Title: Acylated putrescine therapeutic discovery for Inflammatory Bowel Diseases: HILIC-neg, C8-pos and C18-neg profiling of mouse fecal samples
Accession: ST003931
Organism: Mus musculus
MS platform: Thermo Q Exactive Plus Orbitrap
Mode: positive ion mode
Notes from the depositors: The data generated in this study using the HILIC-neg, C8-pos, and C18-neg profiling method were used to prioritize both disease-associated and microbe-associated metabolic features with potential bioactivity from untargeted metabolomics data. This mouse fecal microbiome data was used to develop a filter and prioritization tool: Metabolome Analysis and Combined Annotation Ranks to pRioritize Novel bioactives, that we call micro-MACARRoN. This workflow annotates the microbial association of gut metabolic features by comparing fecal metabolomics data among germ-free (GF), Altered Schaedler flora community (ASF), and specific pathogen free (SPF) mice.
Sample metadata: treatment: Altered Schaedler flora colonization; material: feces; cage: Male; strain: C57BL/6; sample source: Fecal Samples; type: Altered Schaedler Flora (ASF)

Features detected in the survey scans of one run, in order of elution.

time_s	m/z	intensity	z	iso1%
489	842.615	4.2e5	-	-
489	828.943	3.4e5	-	-
489	695.258	3.3e5	2	51
489	432.420	3.1e5	-	-
489	695.006	2.3e5	-	-
490	567.178	8.5e5	2	38
490	835.534	6.2e5	1	46
490	615.209	3.7e5	-	-
490	857.516	2.8e5	1	47
490	626.216	5.0e5	-	-
490	813.933	7.0e5	-	-
490	827.940	6.2e5	3	115
490	814.268	3.7e5	-	-
491	684.000	2.6e5	-	-
491	656.529	2.6e5	-	-
491	555.920	6.3e5	-	-
491	677.508	2.5e5	1	54
491	655.526	6.4e5	-	-
491	750.894	5.8e5	-	-
491	718.539	4.5e5	1	41
492	735.215	1.3e6	3	147
492	684.251	4.7e5	2	43
492	673.495	4.1e5	-	-
492	756.554	1.1e6	-	-
492	614.708	9.3e5	-	-
492	706.539	8.4e5	1	49
492	813.264	7.4e5	3	116
492	762.609	6.5e5	1	52
492	785.594	2.7e5	-	-
492	1093.807	2.6e5	2	105
492	891.648	2.5e5	-	-
492	614.958	8.5e5	-	-
492	563.523	6.7e5	1	25
492	556.171	6.6e5	2	37
492	490.426	4.2e5	1	41
493	544.509	5.7e5	1	42
493	603.450	7.7e5	2	99
493	614.457	7.7e5	1	30
493	662.238	5.5e5	2	59
493	757.558	4.6e5	1	29
493	672.994	3.8e5	-	-
493	536.166	9.9e5	1	46
493	798.589	8.0e5	3	121
493	556.422	5.3e5	-	-
493	673.244	4.9e5	2	59
493	1072.295	4.8e5	-	-
493	604.203	4.0e5	-	-
493	736.553	2.8e5	-	-
493	608.502	2.6e5	1	48
493	736.489	2.5e5	1	37
494	544.914	7.7e5	1	20
494	661.987	4.9e5	2	109
494	725.556	1.2e6	1	44
494	603.701	9.0e5	-	-
494	545.416	6.8e5	-	-
494	876.638	2.6e5	-	-
495	545.165	8.6e5	2	41
495	783.913	9.7e5	-	-
495	592.695	9.5e5	2	38
495	862.297	4.2e5	-	-
495	1071.793	3.9e5	-	-
495	640.225	8.6e5	-	-
495	650.980	5.3e5	2	118
495	760.513	3.5e5	1	43
495	876.972	3.4e5	3	89
496	724.489	3.5e5	1	46
496	784.248	1.2e6	1	14
496	651.231	9.8e5	2	39
496	592.945	8.6e5	-	-
496	581.939	6.4e5	-	-
496	569.382	6.4e5	1	39
496	604.528	6.3e5	1	43
496	582.546	5.9e5	1	41
496	744.554	5.0e5	1	51
496	635.465	4.9e5	-	-
496	784.916	4.8e5	-	-
496	847.956	4.4e5	-	-
496	630.509	4.0e5	1	34
496	847.287	3.6e5	-	-
496	1072.796	3.1e5	-	-
496	861.962	2.8e5	1	85
496	769.573	1.2e6	-	-
496	547.400	1.0e6	1	42
496	707.570	2.9e5	-	-
496	475.308	2.4e5	-	-
496	724.570	2.3e5	-	-
496	592.444	7.0e5	-	-
496	862.631	3.2e5	-	-
496	407.320	2.8e5	-	-
496	709.768	2.5e5	2	55
497	639.974	5.9e5	2	115
497	582.189	3.8e5	-	-
497	698.761	3.6e5	2	45
497	848.290	2.4e5	-	-
497	629.720	4.8e5	-	-
497	934.647	8.2e5	1	55
497	629.469	6.8e5	-	-
497	847.621	5.1e5	-	-
497	640.726	3.9e5	-	-
497	512.447	3.8e5	1	39
498	769.907	9.9e5	-	-
498	769.238	1.0e6	1	48
498	833.280	5.1e5	-	-
498	687.755	3.7e5	-	-
498	699.012	2.8e5	-	-
498	628.967	7.5e5	-	-
498	451.412	4.5e5	1	32
498	536.504	2.4e5	1	39
498	581.436	1.2e6	-	-
498	571.183	2.8e5	-	-
498	607.391	2.6e5	1	33
499	570.431	6.5e5	-	-
499	581.688	8.3e5	-	-
499	550.417	6.9e5	-	-
499	687.504	3.0e5	2	116
499	833.614	2.8e5	-	-
500	804.551	9.7e5	1	50
500	617.961	7.7e5	2	96
500	832.946	7.3e5	1	18
500	551.424	7.0e5	-	-
500	740.522	5.1e5	1	44
500	549.409	2.4e5	-	-
500	754.563	1.2e6	3	128
500	618.211	1.0e6	-	-
500	629.218	9.5e5	-	-
500	818.270	8.2e5	3	80
500	570.681	8.0e5	-	-
500	570.932	6.7e5	-	-
500	582.439	3.9e5	-	-
500	676.999	4.4e5	-	-
501	559.675	1.0e6	-	-
501	573.407	2.5e5	-	-
501	832.611	5.1e5	-	-
501	676.748	5.0e5	2	56
501	896.320	2.6e5	-	-
501	817.936	6.0e5	1	56
501	806.566	2.4e5	1	45
501	732.554	1.3e6	1	42
501	559.424	8.9e5	1	23
501	606.954	7.6e5	2	99
501	665.992	5.2e5	-	-
501	568.494	4.2e5	1	40
501	552.430	3.4e5	-	-
501	881.310	2.4e5	3	141
502	740.890	9.1e5	-	-
502	803.261	7.9e5	3	129
502	665.742	6.0e5	2	62
502	690.507	5.7e5	-	-
502	618.713	4.4e5	-	-
502	741.225	3.7e5	-	-
502	607.205	1.0e6	-	-
502	564.536	7.7e5	1	42
502	866.634	3.3e5	-	-
502	556.473	2.7e5	1	41
502	786.573	2.4e5	1	49
502	586.518	9.3e5	1	38
502	676.497	3.5e5	-	-
502	559.926	6.8e5	-	-
502	665.490	4.9e5	1	35
502	560.176	4.4e5	-	-
502	867.303	3.2e5	-	-
502	734.630	2.4e5	1	57
503	781.573	5.0e5	-	-
503	723.519	3.6e5	1	66
503	576.475	3.5e5	1	41
503	773.583	3.0e5	-	-
503	607.706	4.2e5	-	-
503	713.272	2.7e5	-	-
503	654.484	5.5e5	1	44
504	655.236	3.7e5	-	-
504	700.489	2.3e5	1	42
505	801.549	1.2e6	1	44
505	788.585	1.0e6	1	49
505	584.501	9.4e5	1	37
505	789.254	8.7e5	-	-
505	654.986	6.4e5	-	-
505	493.421	6.1e5	1	31
505	866.969	4.5e5	-	-
505	727.572	4.1e5	1	43
505	796.593	4.1e5	1	57
505	606.543	3.0e5	1	36
505	583.451	2.9e5	-	-
505	279.232	4.9e5	1	21
505	851.959	4.3e5	-	-
505	702.265	3.9e5	-	-
505	551.504	3.7e5	-	-
505	707.597	2.7e5	-	-
505	774.913	6.1e5	-	-
506	788.919	1.3e6	-	-
506	706.594	1.2e6	-	-
506	585.192	9.6e5	-	-
506	654.735	8.2e5	-	-
506	965.617	3.6e5	1	48
506	488.467	2.9e5	1	33
506	838.286	2.9e5	-	-
506	713.522	2.6e5	-	-
506	766.580	2.6e5	1	58
506	773.909	1.1e6	-	-
506	774.579	1.1e6	-	-
506	596.198	1.0e6	-	-
506	852.293	6.6e5	1	19
506	720.555	4.9e5	-	-
506	596.699	3.5e5	-	-
506	713.779	2.6e5	-	-
506	595.948	7.3e5	2	119
506	852.627	4.7e5	-	-
506	708.463	6.7e5	1	46
506	691.259	4.7e5	2	56
506	852.962	2.7e5	-	-
507	643.728	9.7e5	2	51
507	837.283	6.2e5	-	-
507	680.503	5.2e5	-	-
507	810.733	5.1e5	1	60
507	691.509	4.6e5	-	-
507	547.491	2.7e5	-	-
507	832.715	2.6e5	1	52
507	518.457	5.0e5	1	49
507	572.504	4.0e5	1	49
507	569.676	2.5e5	2	73
507	759.903	1.4e6	-	-
507	574.185	1.3e6	2	42
507	584.941	9.0e5	2	76
507	643.477	7.0e5	2	109
507	691.007	3.1e5	-	-
507	702.013	2.9e5	-	-
508	632.722	9.8e5	2	43
508	546.488	7.9e5	-	-
508	837.617	6.5e5	3	94
508	807.572	4.0e5	-	-
508	680.001	4.3e5	1	41
508	552.499	2.3e5	-	-
508	621.715	1.1e6	2	38
508	621.464	9.2e5	-	-
508	806.569	6.9e5	-	-
508	822.608	5.7e5	3	131
508	668.995	4.8e5	2	112
508	585.693	3.9e5	-	-
508	775.247	2.6e5	-	-
509	632.471	7.5e5	2	112
509	680.252	5.5e5	-	-
509	573.934	1.1e6	2	79
509	548.009	2.4e5	-	-
509	669.245	6.9e5	2	51
509	611.211	4.8e5	-	-
510	532.440	1.1e6	1	31
510	537.395	8.1e5	1	31
510	512.504	4.4e5	1	36
510	577.520	3.8e5	-	-
510	886.650	3.4e5	-	-
510	854.575	3.3e5	1	45
510	546.455	3.3e5	1	25
510	395.367	3.1e5	-	-
510	680.754	2.9e5	-	-
510	849.543	2.6e5	-	-
510	808.267	9.5e5	-	-
510	621.966	8.2e5	-	-
510	515.413	4.5e5	1	37
510	503.444	2.5e5	-	-
511	610.709	1.0e6	-	-
511	848.539	6.0e5	-	-
511	760.486	5.2e5	1	48
511	696.650	4.8e5	1	45
511	865.529	4.5e5	1	49
511	666.640	4.2e5	1	53
511	871.975	3.7e5	-	-
511	463.451	3.2e5	1	31
511	716.775	3.1e5	-	-
511	822.458	2.6e5	1	55
511	807.932	7.4e5	1	61
511	658.490	6.5e5	-	-
511	871.306	3.1e5	3	129
511	800.474	2.4e5	1	53
512	808.603	6.3e5	-	-
512	804.551	6.0e5	1	49
512	793.926	7.3e5	-	-
512	610.458	7.3e5	2	98
512	658.741	4.2e5	-	-
513	564.537	5.1e5	-	-
513	733.575	2.9e5	-	-
513	872.309	2.4e5	-	-
513	647.985	2.3e5	-	-
513	586.517	8.5e5	1	39
513	560.502	4.7e5	-	-
513	648.497	3.7e5	1	45
513	599.702	8.9e5	-	-
513	728.619	6.0e5	1	47
513	657.988	5.2e5	-	-
513	599.450	5.6e5	2	116
513	706.020	2.8e5	-	-
514	538.520	9.3e5	1	45
514	793.257	8.0e5	3	127
514	646.541	7.7e5	1	48
514	586.439	7.1e5	1	39
514	658.239	7.1e5	-	-
514	587.466	4.5e5	1	39
514	636.728	4.0e5	-	-
514	653.454	9.9e5	1	49
514	646.982	5.6e5	-	-
514	695.013	4.4e5	-	-
514	647.734	4.0e5	-	-
514	600.204	3.6e5	-	-
514	856.631	3.3e5	3	132
514	705.769	2.9e5	2	66
514	582.510	2.6e5	1	38
514	705.520	2.7e5	-	-
515	778.582	1.3e6	-	-
515	647.232	7.4e5	-	-
515	647.483	6.6e5	-	-
515	606.543	4.6e5	1	44
515	584.562	4.4e5	1	45
515	841.955	3.6e5	1	83
515	601.496	2.6e5	1	52
515	589.197	4.9e5	-	-
515	694.762	3.6e5	2	63
515	636.226	8.6e5	1	10
515	635.975	6.1e5	-	-
515	746.570	4.4e5	-	-
515	683.505	3.3e5	2	121
515	709.523	3.1e5	1	31
515	694.512	2.8e5	1	36
515	777.549	2.8e5	1	36
516	779.251	1.2e6	-	-
516	779.585	6.7e5	-	-
516	842.624	4.7e5	1	16
516	794.260	3.6e5	-	-
516	704.523	2.4e5	-	-
516	588.446	8.3e5	2	97
516	936.663	2.3e5	1	64
516	537.536	1.1e6	1	40
517	636.477	6.0e5	-	-
517	842.290	5.9e5	-	-
517	941.618	4.7e5	1	58
517	568.565	3.0e5	1	44
517	588.696	1.2e6	-	-
517	683.756	6.1e5	2	43
517	812.604	4.3e5	-	-
517	673.251	2.8e5	-	-
517	625.220	9.3e5	-	-
517	624.969	6.8e5	-	-
517	279.232	3.1e5	-	-
518	672.499	3.6e5	1	31
518	662.245	2.8e5	-	-
518	813.607	2.5e5	-	-
518	827.280	4.7e5	3	137
518	891.323	2.5e5	-	-
518	614.715	3.0e5	-	-
519	625.470	6.2e5	-	-
519	409.383	6.1e5	1	26
519	672.750	5.6e5	1	14
519	754.635	2.9e5	1	54
519	583.471	2.6e5	1	48
519	806.568	1.1e6	1	50
519	561.488	7.7e5	1	49
519	578.515	7.1e5	1	43
519	812.939	7.0e5	3	73
519	661.743	6.6e5	-	-
519	625.721	3.7e5	-	-
519	625.424	2.7e5	1	39
519	742.539	3.8e5	1	41
519	876.313	3.1e5	1	32
519	890.988	2.9e5	-	-
520	613.962	5.7e5	-	-
520	673.000	4.5e5	-	-
520	614.213	7.5e5	-	-
520	693.527	3.5e5	1	22
520	651.238	3.2e5	-	-
520	875.978	2.8e5	1	58
520	720.280	2.3e5	-	-
520	808.584	4.6e5	-	-
521	614.464	5.6e5	-	-
521	756.552	4.8e5	1	42
521	661.492	4.3e5	1	31
521	603.535	2.6e5	1	37
521	650.737	6.6e5	-	-
521	650.987	5.3e5	-	-
521	709.273	3.5e5	-	-
521	602.956	8.8e5	-	-
521	692.523	8.8e5	-	-
521	698.267	3.2e5	-	-
521	588.533	3.1e5	-	-
521	880.592	2.7e5	1	51
521	812.625	1.4e6	1	53
521	798.264	1.2e6	3	74
521	790.641	1.1e6	1	53
521	661.994	5.0e5	-	-
522	566.551	3.7e5	1	42
522	861.303	3.1e5	3	120
522	876.647	2.8e5	-	-
522	603.207	9.6e5	-	-
522	650.486	4.9e5	1	35
522	603.458	7.9e5	-	-
523	797.929	8.8e5	-	-
523	846.962	4.2e5	1	28
523	640.232	3.1e5	-	-
523	599.408	4.9e5	1	45
523	384.371	3.6e5	-	-
523	687.511	3.4e5	-	-
523	707.559	2.4e5	1	48
523	698.016	2.4e5	2	115
523	603.708	4.3e5	-	-
